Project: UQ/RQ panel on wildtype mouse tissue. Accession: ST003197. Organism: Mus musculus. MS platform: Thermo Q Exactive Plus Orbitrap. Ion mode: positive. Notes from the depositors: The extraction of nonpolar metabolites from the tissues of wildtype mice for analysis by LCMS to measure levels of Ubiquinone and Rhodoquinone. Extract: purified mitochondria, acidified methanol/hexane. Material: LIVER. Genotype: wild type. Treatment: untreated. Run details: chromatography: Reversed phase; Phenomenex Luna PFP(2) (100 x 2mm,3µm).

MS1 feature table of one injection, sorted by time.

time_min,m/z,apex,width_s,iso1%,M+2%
0.84,892.465,2.5e4,2,-,-
0.84,616.458,1.7e4,4,-,-
0.84,860.525,3.2e4,2,-,-
0.84,870.492,1.7e4,5,-,-
0.84,883.530,2.6e4,2,-,-
0.84,900.549,1.7e4,3,-,-
0.85,793.442,1.9e4,1,-,-
0.85,821.583,1.9e4,2,-,-
0.85,879.575,2.3e4,28,-,-
0.85,774.590,2.3e4,2,-,-
0.86,884.534,3.7e4,12,-,-
0.86,908.512,2.8e4,2,-,-
0.86,727.548,2.7e4,21,-,-
0.86,944.490,1.7e4,12,-,-
0.86,840.548,5.9e4,10,47,-
0.86,824.475,2.5e4,10,-,-
0.86,927.514,2.2e4,7,-,-
0.86,848.485,1.7e4,3,-,-
0.86,860.534,3.2e4,6,-,-
0.86,822.600,2.0e4,10,-,-
0.86,957.539,2.5e4,5,-,-
0.87,830.552,5.9e4,2,-,-
0.87,826.499,1.7e4,4,-,-
0.87,874.487,2.6e4,1,-,-
0.87,768.929,2.5e4,8,-,-
0.88,688.576,2.2e4,2,58,-
0.89,789.477,3.9e4,2,-,-
0.89,769.850,3.0e4,8,-,-
0.89,897.493,2.0e4,17,-,-
0.89,929.582,1.9e4,2,-,-
0.90,907.618,5.1e4,7,-,-
0.90,874.494,2.7e4,5,-,-
0.90,882.481,1.8e4,1,-,-
0.90,831.555,3.1e4,3,-,-
0.90,892.486,1.7e4,1,-,-
0.91,768.787,4.4e4,13,-,-
0.91,881.512,2.5e4,2,-,-
0.91,787.615,2.3e4,2,-,-
0.91,882.511,2.5e4,1,-,-
0.92,930.602,2.1e4,7,-,-
0.92,826.482,1.9e4,2,-,-
0.92,863.562,2.2e4,4,-,-
0.92,842.506,1.8e4,5,-,-
0.92,855.570,3.2e4,3,-,-
0.93,821.597,2.5e4,5,-,-
0.93,874.483,2.5e4,1,-,-
0.93,882.484,2.0e4,4,-,-
0.94,908.530,2.3e4,7,-,-
0.94,826.498,1.7e4,1,-,-
0.94,665.466,5.7e4,2,-,-
0.94,738.534,3.1e4,7,46,-
0.94,822.601,2.3e4,1,-,-
0.94,774.591,2.1e4,2,-,-
0.94,862.541,1.9e4,10,-,-
0.94,855.577,2.8e4,4,-,-
0.94,774.581,2.1e4,2,-,-
0.95,831.560,3.2e4,2,-,-
0.95,792.250,2.2e4,3,-,-
0.95,787.607,1.8e4,2,-,-
0.96,913.577,1.8e4,10,-,-
0.96,823.471,3.3e4,22,-,-
0.96,779.546,2.2e4,2,-,-
0.96,846.470,2.2e4,2,-,-
0.96,832.245,2.2e4,17,-,-
0.96,929.557,1.8e4,3,-,-
0.96,861.550,3.2e4,22,-,-
0.97,875.511,1.9e4,12,-,-
0.97,826.491,1.7e4,2,-,-
0.97,860.535,3.2e4,2,-,-
0.98,762.612,2.5e4,2,-,-
0.98,839.535,2.5e4,4,-,-
0.98,631.557,2.3e4,26,-,-
0.98,779.553,2.4e4,39,-,-
0.98,927.517,2.4e4,9,-,-
0.98,932.534,1.8e4,3,-,-
0.98,769.331,3.7e4,8,-,-
0.99,874.484,2.8e4,2,-,-
0.99,821.606,2.2e4,1,-,-
0.99,842.505,2.1e4,4,-,-
0.99,930.601,2.1e4,40,-,-
0.99,748.544,1.7e4,2,-,-
1.00,831.560,3.6e4,9,-,-
1.00,722.511,2.7e4,3,-,-
1.00,821.599,2.3e4,2,-,-
1.00,829.550,3.1e4,27,-,-
1.00,874.489,3.1e4,8,-,-
1.00,787.614,2.1e4,4,-,-
1.00,769.183,1.8e4,1,-,-
1.01,822.600,2.1e4,49,-,-
1.01,881.511,1.9e4,3,-,-
1.01,768.789,4.5e4,2,-,-
1.02,722.506,3.0e4,4,-,-
1.02,721.551,2.8e4,37,-,-
1.02,822.460,5.8e4,68,-,-
1.02,860.526,2.8e4,3,-,-
1.02,738.529,2.2e4,1,-,-
1.03,769.331,3.6e4,4,-,-
1.03,688.521,5.9e4,3,40,-
1.03,821.585,2.2e4,7,-,-
1.03,883.540,2.0e4,1,-,-
1.03,855.571,2.5e4,6,-,-
1.04,932.525,2.0e4,3,-,-
1.04,769.012,1.7e4,5,-,-
1.04,869.474,4.2e4,79,-,-
1.04,753.566,2.9e4,10,-,-
1.04,623.502,3.4e4,32,-,-
1.04,678.475,2.8e4,6,-,-
1.05,863.565,2.0e4,3,-,-
1.05,860.539,2.7e4,1,-,-
1.05,908.527,2.1e4,7,-,-
1.05,883.532,2.0e4,4,-,-
1.05,862.538,1.8e4,3,-,-
1.05,600.492,3.0e4,1,-,-
1.05,898.499,1.8e4,7,68,-
1.06,866.480,1.8e4,4,-,-
1.06,848.489,1.8e4,3,-,-
1.06,860.527,2.8e4,3,-,-
1.06,875.509,2.0e4,3,-,-
1.06,762.591,2.6e4,4,-,-
1.06,870.490,2.0e4,8,-,-
1.06,768.787,4.7e4,1,-,-
1.07,623.302,2.6e4,2,39,-
1.07,618.349,4.1e4,2,33,-
1.07,634.451,3.9e4,5,-,-
1.07,843.495,1.7e4,1,-,-
1.08,731.536,2.5e4,1,-,-
1.08,898.498,1.7e4,5,-,-
1.08,863.584,2.3e4,2,-,-
1.08,738.530,2.2e4,3,-,-
1.08,722.510,1.7e4,6,-,-
1.09,863.561,2.1e4,1,-,-
1.09,957.528,3.0e4,6,-,-
1.09,788.027,2.3e4,26,-,-
1.09,932.534,1.8e4,1,-,-
1.09,768.929,2.9e4,12,-,-
1.09,774.583,2.2e4,10,-,-
1.09,882.511,1.9e4,1,-,-
1.09,821.602,2.1e4,1,-,-
1.10,635.459,1.8e4,6,-,-
1.10,769.180,2.1e4,1,-,-
1.10,792.250,1.9e4,3,-,-
1.10,927.509,2.2e4,2,-,-
1.11,787.509,1.7e4,1,-,-
1.12,858.513,5.9e4,23,-,-
1.12,874.500,3.2e4,1,-,-
1.12,731.549,2.4e4,23,-,-
1.12,860.533,2.8e4,2,-,-
1.12,846.481,2.0e4,23,-,-
1.12,738.526,2.2e4,2,-,-
1.13,855.570,2.4e4,4,-,-
1.13,863.585,2.2e4,1,-,-
1.13,944.493,1.7e4,6,-,-
1.13,932.525,2.2e4,3,-,-
1.13,908.517,1.9e4,6,-,-
1.14,821.601,2.2e4,1,-,-
1.14,875.515,1.7e4,1,-,-
1.14,883.529,1.9e4,6,-,-
1.15,863.563,1.8e4,2,-,-
1.15,862.540,2.1e4,8,-,-
1.15,929.557,1.8e4,3,-,-
1.15,748.557,1.8e4,4,-,-
1.16,900.544,1.8e4,1,-,-
1.16,842.492,2.1e4,1,52,-
1.17,768.788,5.0e4,1,-,-
1.17,957.538,2.3e4,1,-,-
1.18,762.612,3.0e4,5,-,-
1.18,860.538,2.8e4,2,-,-
1.18,882.510,2.1e4,1,-,-
1.18,702.540,3.7e4,3,50,35
1.18,769.266,4.3e4,74,-,-
1.18,860.527,2.7e4,3,-,-
1.18,774.581,2.2e4,5,-,-
1.19,892.475,2.0e4,2,-,-
1.19,842.486,2.3e4,2,-,-
1.19,855.565,2.2e4,1,-,-
1.19,913.576,1.7e4,2,-,-
1.19,823.473,3.0e4,19,-,-
1.19,957.532,2.6e4,3,-,-
1.19,792.250,1.7e4,2,-,-
1.19,870.491,1.8e4,4,-,-
1.20,798.604,3.1e4,32,-,-
1.20,897.495,1.7e4,6,-,-
1.20,821.587,1.8e4,5,-,-
1.20,870.471,2.3e4,1,-,-
1.20,875.512,2.0e4,9,-,-
1.21,738.531,2.1e4,6,-,-
1.21,860.522,2.3e4,2,-,-
1.21,863.565,1.9e4,4,-,-
1.21,658.509,3.7e4,6,40,-
1.21,839.540,2.9e4,5,-,-
1.21,832.244,2.1e4,13,-,-
1.22,857.527,3.2e4,67,-,-
1.22,769.332,4.0e4,3,-,-
1.22,855.569,2.4e4,7,-,-
1.22,927.513,2.3e4,4,-,-
1.22,842.505,2.2e4,3,-,-
1.22,826.494,1.8e4,2,-,-
1.23,758.275,1.8e4,2,-,-
1.23,874.489,3.1e4,9,-,-
1.23,768.098,1.8e4,20,-,-
